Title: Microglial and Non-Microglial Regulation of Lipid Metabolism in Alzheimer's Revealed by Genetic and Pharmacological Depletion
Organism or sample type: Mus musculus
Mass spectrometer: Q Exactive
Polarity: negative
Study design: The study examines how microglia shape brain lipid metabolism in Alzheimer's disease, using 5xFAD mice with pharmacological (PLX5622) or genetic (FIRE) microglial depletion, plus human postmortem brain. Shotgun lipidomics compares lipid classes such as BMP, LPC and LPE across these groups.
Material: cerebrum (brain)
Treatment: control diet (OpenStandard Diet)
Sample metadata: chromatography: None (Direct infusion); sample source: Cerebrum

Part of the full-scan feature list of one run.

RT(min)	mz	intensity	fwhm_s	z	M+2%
0.05	834.526	3.9e6	16	1	-
0.05	678.433	3.5e6	16	-	-
0.05	885.546	2.0e6	29	1	15
0.05	788.542	9.3e5	15	1	7
0.05	693.468	8.8e5	19	1	10
0.05	708.435	7.4e5	19	1	7
0.05	857.515	4.4e5	19	1	14
0.05	883.531	4.2e5	16	1	-
0.05	848.541	4.0e5	15	1	12
0.05	786.526	3.5e5	16	1	-
0.05	794.544	2.9e5	19	1	33
0.05	838.557	2.5e5	15	1	-
0.05	810.526	2.5e5	18	1	14
0.05	973.781	1.9e5	20	1	33
0.05	747.515	1.9e5	18	-	-
0.05	745.483	1.7e5	13	1	-
0.05	832.547	1.7e5	15	1	-
0.05	768.528	1.5e5	28	1	32
0.05	608.283	1.5e5	45	-	-
0.05	591.401	1.4e5	18	1	-
0.05	804.516	1.3e5	13	1	-
0.05	579.276	1.2e5	34	-	-
0.05	820.511	1.2e5	13	1	-
0.05	760.511	1.2e5	14	1	-
0.05	837.534	1.1e5	6	-	-
0.05	808.547	1.1e5	17	-	-
0.05	925.923	9.6e4	3	-	-
0.05	909.547	8.4e4	15	1	-
0.05	711.435	8.4e4	19	-	-
0.05	600.511	7.8e4	3	-	-
0.05	878.600	7.7e4	16	-	-
0.05	958.918	7.6e4	3	-	-
0.05	822.576	7.6e4	12	-	-
0.05	908.921	7.5e4	5	-	-
0.05	865.500	7.4e4	9	-	-
0.05	701.510	7.2e4	18	1	-
0.05	661.428	6.7e4	3	-	-
0.05	758.531	6.2e4	9	-	-
0.05	681.442	5.7e4	8	-	-
0.05	840.528	5.5e4	19	1	-
0.05	575.442	5.5e4	15	-	-
0.05	863.562	5.5e4	15	-	-
0.05	941.918	5.5e4	3	-	-
0.05	800.542	5.4e4	10	1	-
0.05	551.188	5.4e4	20	1	49
0.05	681.471	5.3e4	19	1	-
0.05	826.432	5.2e4	6	-	-
0.05	623.351	5.0e4	4	-	-
0.05	859.427	4.9e4	3	-	-
0.05	806.496	4.9e4	10	-	-
0.05	802.558	4.7e4	15	-	-
0.05	891.922	4.7e4	3	-	-
0.05	739.379	4.6e4	26	-	-
0.05	768.438	4.5e4	3	-	-
0.05	983.917	4.3e4	5	-	-
0.05	990.922	4.2e4	7	-	-
0.05	764.521	4.2e4	8	-	-
0.05	723.261	4.0e4	23	-	-
0.05	788.941	3.9e4	5	-	-
0.05	846.526	3.9e4	8	-	-
0.05	943.425	3.9e4	4	-	-
0.05	708.935	3.8e4	10	-	-
0.05	777.512	3.8e4	8	-	-
0.05	917.926	3.7e4	4	-	-
0.05	574.379	3.7e4	6	-	-
0.05	765.565	3.6e4	16	-	-
0.05	627.281	3.6e4	7	-	-
0.05	618.446	3.5e4	5	-	-
0.05	598.495	3.5e4	6	-	-
0.05	845.564	3.4e4	10	-	-
0.05	841.926	3.3e4	8	-	-
0.05	660.551	3.2e4	3	-	-
0.05	954.924	3.2e4	9	-	-
0.05	588.954	3.2e4	6	-	-
0.05	820.560	3.1e4	16	-	-
0.05	820.930	3.0e4	5	-	-
0.05	603.403	3.0e4	4	-	-
0.05	691.526	3.0e4	3	-	-
0.05	650.402	2.8e4	13	-	-
0.05	798.534	2.8e4	9	-	-
0.05	643.553	2.8e4	6	-	-
0.05	716.521	2.6e4	9	-	-
0.05	818.528	2.6e4	9	-	-
0.05	801.434	2.4e4	5	-	-
0.05	747.978	2.2e4	14	-	-
0.06	881.515	7.9e4	19	-	-
0.06	830.532	5.4e4	9	-	-
0.06	826.514	4.2e4	19	-	-
0.06	761.992	4.2e4	4	-	-
0.06	711.364	3.5e4	19	-	-
0.06	749.531	3.2e4	9	-	-
0.06	809.431	3.0e4	8	-	-
0.06	966.916	2.2e4	6	-	-
0.06	770.950	2.0e4	9	-	-
0.06	657.533	1.9e4	3	-	-
0.06	557.333	1.9e4	13	-	-
0.06	600.953	1.8e4	6	-	-
0.06	944.803	1.8e4	5	-	-
0.07	778.512	5.8e5	19	1	13
0.07	888.620	4.7e5	19	1	-
0.07	824.542	2.7e5	18	1	-
0.07	832.511	1.2e5	15	1	-
0.07	882.526	1.1e5	14	-	-
0.07	673.479	9.2e4	15	-	-
0.07	784.547	8.7e4	18	1	-
0.07	619.414	8.2e4	19	2	-
0.07	904.615	7.8e4	29	-	-
0.07	816.573	6.0e4	15	-	-
0.07	906.632	5.7e4	26	-	-
0.07	773.530	5.4e4	18	-	-
0.07	814.559	4.7e4	3	-	-
0.07	738.500	4.6e4	15	-	-
0.07	710.372	4.6e4	19	-	-
0.07	736.484	4.5e4	9	-	-
0.07	991.914	4.3e4	6	-	-
0.07	749.993	4.2e4	4	-	-
0.07	860.590	3.8e4	8	-	-
0.07	879.498	3.7e4	15	-	-
0.07	760.484	3.0e4	9	-	-
0.07	772.985	2.9e4	8	-	-
0.07	887.608	2.8e4	18	-	-
0.07	770.504	2.5e4	9	-	-
0.07	892.484	2.2e4	9	-	-
0.07	638.950	2.0e4	9	-	-
0.07	876.585	1.6e4	18	-	-
0.07	804.935	1.6e4	3	-	-
0.08	578.273	3.7e5	48	-	-
0.08	722.451	8.3e4	44	-	-
0.08	844.560	4.6e4	19	-	-
0.08	802.513	3.5e4	16	-	-
0.08	694.356	2.3e4	26	-	-
0.08	798.482	2.0e4	13	-	-
0.09	720.516	6.5e4	19	-	-
0.09	760.440	3.3e4	6	-	-
0.10	806.544	3.2e4	9	-	-
0.10	720.938	1.8e4	8	-	-
0.10	603.249	3.0e4	13	-	-
0.10	765.308	2.3e4	19	-	-
0.10	874.932	1.7e4	3	-	-
0.10	848.635	1.4e4	24	-	-
0.11	580.269	1.3e5	45	1	-
0.11	816.529	6.1e4	24	-	-
0.11	609.287	5.4e4	44	-	-
0.11	664.346	5.1e4	29	-	-
0.11	674.482	3.8e4	13	-	-
0.11	888.934	2.4e4	4	-	-
0.11	747.477	2.2e4	13	-	-
0.11	853.576	2.1e4	17	-	-
0.11	772.484	1.9e4	21	-	-
0.11	861.638	1.8e4	16	-	-
0.11	815.561	1.7e4	17	-	-
0.11	769.391	1.4e4	14	-	-
0.12	733.933	1.6e4	6	-	-
0.13	958.789	2.2e4	15	-	-
0.13	727.001	2.1e4	7	-	-
0.13	824.572	2.1e4	9	-	-
0.13	712.438	1.8e4	16	-	-
0.14	901.542	2.9e4	23	-	-
0.14	611.283	1.9e4	18	-	-
0.16	766.393	2.7e4	12	-	-
0.16	556.315	1.7e4	15	-	-
0.16	682.475	1.6e4	37	-	-
0.16	892.615	1.5e4	29	-	-
0.17	847.529	1.5e4	3	-	-
0.17	917.536	1.6e4	29	-	-
0.18	724.264	1.4e4	7	-	-
0.21	791.935	1.5e4	12	-	-
0.22	776.557	2.6e4	9	-	-
0.22	823.529	1.9e4	25	-	-
0.22	813.545	1.5e4	40	-	-
0.22	723.515	1.4e4	16	-	-
0.22	754.572	1.4e4	18	-	-
0.23	707.449	1.5e4	13	-	-
0.23	691.454	1.4e4	28	-	-
0.23	902.545	2.0e4	26	-	-
0.23	614.094	1.5e4	4	-	-
0.26	880.510	2.3e4	21	-	-
0.26	782.532	1.4e4	7	-	-
0.27	850.522	3.2e4	41	-	-
0.27	843.530	1.5e4	4	-	-
0.28	714.370	1.7e4	31	-	-
0.30	834.559	2.8e4	16	-	-
0.31	844.531	1.5e4	9	-	-
0.32	865.564	1.4e4	14	-	-
0.33	851.525	1.9e4	35	-	-
0.34	641.945	1.6e4	3	-	-
0.40	723.977	1.4e4	12	-	-
0.45	812.538	2.4e4	18	-	-
0.51	574.378	1.4e4	25	-	-
0.56	643.445	4.8e4	21	-	-
0.56	791.936	1.9e4	11	-	-
0.56	723.476	1.8e4	21	-	-
0.56	788.973	1.8e4	66	-	-
0.57	593.951	1.5e4	4	-	-
0.58	693.442	4.0e4	20	-	-
0.58	833.927	1.8e4	18	-	-
0.58	983.916	1.6e4	5	-	-
0.58	680.954	3.8e4	40	-	-
0.58	809.934	3.5e4	19	-	-
0.58	641.945	2.9e4	19	-	-
0.58	630.958	2.3e4	41	-	-
0.58	888.934	1.5e4	4	-	-
0.58	857.928	1.5e4	6	-	-
0.59	842.930	6.2e4	18	-	-
0.59	624.951	5.6e4	40	-	-
0.59	790.936	4.7e4	40	-	-
0.59	574.955	4.3e4	27	-	-
0.59	743.439	3.8e4	18	-	-
0.59	674.948	2.6e4	20	-	-
0.59	834.559	2.3e4	3	-	-
0.60	668.443	1.7e4	20	-	-
0.61	958.917	5.8e4	19	-	-
0.61	972.831	4.2e4	47	-	-
0.61	812.538	2.9e4	29	-	-
0.61	780.948	2.1e4	23	-	-
0.61	847.529	1.4e4	28	-	-
0.62	875.925	6.7e4	19	-	-
0.62	942.922	4.5e4	20	-	-
0.62	776.434	3.6e4	18	2	-
0.62	750.933	3.4e4	13	-	-
0.62	591.948	3.3e4	17	-	-
0.62	654.945	3.0e4	21	-	-
0.62	727.001	2.4e4	17	-	-
0.62	756.934	2.3e4	39	-	-
0.62	741.941	2.1e4	22	-	-
0.62	976.420	2.1e4	17	-	-
0.62	588.953	2.1e4	21	-	-
0.62	788.941	1.9e4	30	-	-
0.62	725.993	1.4e4	19	-	-
0.63	675.939	9.9e4	20	1	-
0.63	593.448	5.1e4	19	-	-
0.63	554.951	2.1e4	21	-	-
0.64	791.932	1.5e4	10	-	-
0.64	626.443	2.5e4	19	-	-
0.64	944.938	1.4e4	19	-	-
0.64	604.949	1.4e4	23	-	-
0.65	793.435	3.3e4	17	-	-
0.65	608.951	2.8e4	18	-	-
0.65	577.453	2.5e4	16	-	-
0.65	986.913	2.2e4	23	-	-
0.65	938.830	2.2e4	50	-	-
0.65	809.429	2.2e4	15	1	-
0.65	992.416	1.8e4	15	-	-
0.65	823.529	1.7e4	15	-	-
0.65	585.451	1.4e4	30	-	-
0.66	908.921	6.6e4	17	1	-
0.66	808.928	6.1e4	16	-	-
0.66	758.931	5.6e4	18	-	-
0.66	892.926	5.5e4	20	-	-
0.66	567.948	5.4e4	20	-	-
0.66	975.918	4.4e4	16	-	-
0.66	708.934	4.0e4	20	-	-
0.66	660.446	3.7e4	20	-	-
0.66	676.440	2.9e4	20	-	-
0.66	691.943	2.9e4	21	-	-
0.66	890.929	2.9e4	26	-	-
0.66	926.424	2.7e4	17	-	-
0.66	710.444	2.6e4	24	-	-
0.66	959.419	2.4e4	16	-	-
0.66	821.539	2.4e4	13	-	-
0.66	760.439	2.1e4	21	-	-
0.66	783.930	2.0e4	21	-	-
0.66	892.615	1.5e4	6	-	-
0.66	660.551	1.5e4	12	-	-
0.66	765.524	1.5e4	4	-	-
0.66	804.935	1.5e4	19	-	-
0.66	940.925	1.4e4	36	-	-
0.66	733.933	1.4e4	18	-	-
0.67	992.919	5.6e4	27	-	-
0.67	941.917	4.3e4	15	-	-
0.67	891.920	3.4e4	17	-	-
0.67	859.426	3.1e4	17	2	-
0.67	983.916	1.5e4	10	-	-
0.67	638.950	1.4e4	13	-	-
0.68	775.932	1.0e5	20	-	-
0.68	925.922	6.1e4	16	-	-
0.68	950.919	1.7e4	10	-	-
0.68	892.423	1.6e4	9	-	-
0.68	556.964	1.4e4	25	-	-
0.68	574.378	1.4e4	4	-	-
0.69	876.427	2.8e4	19	2	-
0.69	759.432	2.3e4	10	-	-
0.69	942.419	1.9e4	15	-	-
0.69	933.919	1.6e4	23	-	-
0.69	651.946	1.6e4	7	-	-
0.69	728.902	1.5e4	7	-	-
0.70	609.947	1.6e5	21	-	-
0.70	767.935	3.2e4	19	-	-
0.70	834.559	2.2e4	6	1	-
0.70	618.446	1.7e4	16	-	-
0.70	996.971	1.6e4	24	-	-
0.70	656.941	1.5e4	24	-	-
0.71	575.945	5.6e4	21	-	-
0.71	826.431	3.4e4	18	-	-
0.71	841.924	3.1e4	17	-	-
0.71	843.431	2.8e4	19	-	-
0.71	956.919	2.7e4	24	-	-
0.71	893.426	2.3e4	15	-	-
0.71	959.921	1.8e4	13	-	-
0.71	723.476	1.5e4	12	-	-
0.71	771.529	1.4e4	5	-	-
0.71	888.933	1.4e4	20	-	-
0.71	894.941	2.3e4	68	-	-
0.71	900.922	1.9e4	23	-	-
0.71	974.914	1.8e4	18	-	-
0.72	742.937	1.1e5	21	-	-
0.72	806.931	1.5e4	41	-	-
0.73	559.951	1.8e5	27	-	-
0.73	726.438	3.5e4	19	-	-
0.73	700.937	3.4e4	15	-	-
0.73	658.937	2.6e4	12	-	-
0.73	924.931	1.7e4	8	-	-
0.74	659.944	1.1e5	21	-	-
0.75	692.940	1.5e5	20	-	-
0.75	576.952	1.0e5	32	-	-
0.75	792.933	9.2e4	21	-	-
0.75	625.942	8.3e4	24	1	-
0.75	825.929	7.9e4	21	-	-
0.75	858.924	6.5e4	18	-	-
0.75	560.452	5.4e4	20	-	-
0.75	590.949	5.2e4	39	-	-
0.75	610.449	4.3e4	18	-	-
0.75	724.944	3.7e4	35	-	-
0.75	650.940	3.1e4	20	-	-
0.75	909.422	2.7e4	18	-	-
0.75	740.940	2.7e4	26	-	-
0.75	791.936	2.4e4	10	-	-
0.75	883.923	1.9e4	19	-	-
0.75	906.923	1.8e4	18	-	-
0.75	620.943	1.6e4	18	-	-
0.75	742.955	1.6e4	7	-	-
0.75	840.952	1.4e4	4	-	-
0.76	690.942	5.4e4	39	-	-
0.76	558.953	3.5e4	21	-	-
0.76	640.946	2.8e4	23	-	-
0.77	642.943	1.6e5	20	-	-
0.77	725.935	1.1e5	20	1	-
0.77	709.941	7.6e4	20	-	-
0.77	600.943	2.7e4	17	-	-
0.77	760.484	1.8e4	14	-	-
0.77	774.938	1.8e4	19	-	-
0.77	595.913	1.4e4	9	-	-
0.77	730.951	1.4e4	15	-	-
0.78	592.946	1.9e5	23	1	-
0.78	759.937	5.3e4	23	-	-
0.78	856.927	3.3e4	24	-	-
0.78	990.921	2.6e4	23	-	-
0.78	688.947	1.8e4	20	-	-
0.78	772.984	1.8e4	29	-	-
0.78	704.942	1.7e4	15	-	-
0.78	749.529	1.4e4	15	-	-
0.78	991.913	4.0e4	18	-	-
0.78	728.902	1.5e4	6	-	-
0.79	580.961	5.1e4	40	-	-
0.79	678.906	1.8e4	18	-	-
0.79	649.385	1.5e4	13	-	-
0.81	807.532	1.4e4	14	-	-
0.82	622.955	1.4e4	12	-	-
0.87	834.559	1.5e4	4	-	-
0.90	812.541	1.8e4	8	-	-
0.91	605.292	1.5e4	43	-	-
0.93	770.950	2.3e4	73	-	-
0.93	586.862	1.6e4	37	-	-
0.99	853.843	2.6e4	52	-	-
1.00	610.955	3.8e4	36	-	-
1.00	821.854	1.9e4	52	-	-
1.00	667.298	1.4e4	17	-	-
1.01	644.957	2.9e4	40	-	-
1.02	720.857	6.8e4	44	-	-
1.02	560.959	6.0e4	38	-	-
1.02	660.952	3.0e4	49	-	-
1.02	576.969	1.9e4	39	-	-
1.03	952.833	4.5e5	65	-	-
1.03	886.841	4.4e5	63	1	-
1.03	786.848	2.1e5	45	1	-
1.03	920.843	2.0e5	69	1	-
1.03	852.840	1.5e5	55	-	-
1.03	918.831	5.6e4	61	-	-
1.03	686.855	5.4e4	37	-	-
1.03	594.960	4.4e4	49	-	-
1.03	752.846	4.2e4	40	-	-
1.03	592.964	2.4e4	40	-	-
1.04	820.850	1.2e5	63	-	-
1.04	574.974	1.8e4	47	-	-
1.04	642.961	1.5e4	45	-	-
1.05	602.969	1.4e4	57	-	-
1.07	592.456	2.5e4	26	-	-
1.07	608.451	1.6e4	30	-	-
1.07	653.282	1.4e4	26	-	-
1.08	595.438	1.8e4	40	-	-
1.09	605.334	1.4e4	21	-	-
1.11	860.939	4.7e4	70	-	-
1.11	744.951	2.2e4	58	-	-
1.11	744.551	1.4e4	7	-	-
1.12	934.939	3.0e4	55	-	-
1.12	620.863	1.7e4	41	-	-
1.12	987.838	1.6e5	66	-	-
1.12	953.836	7.9e4	66	1	-
1.12	628.369	1.8e4	39	-	-
1.12	735.454	1.7e4	20	-	-
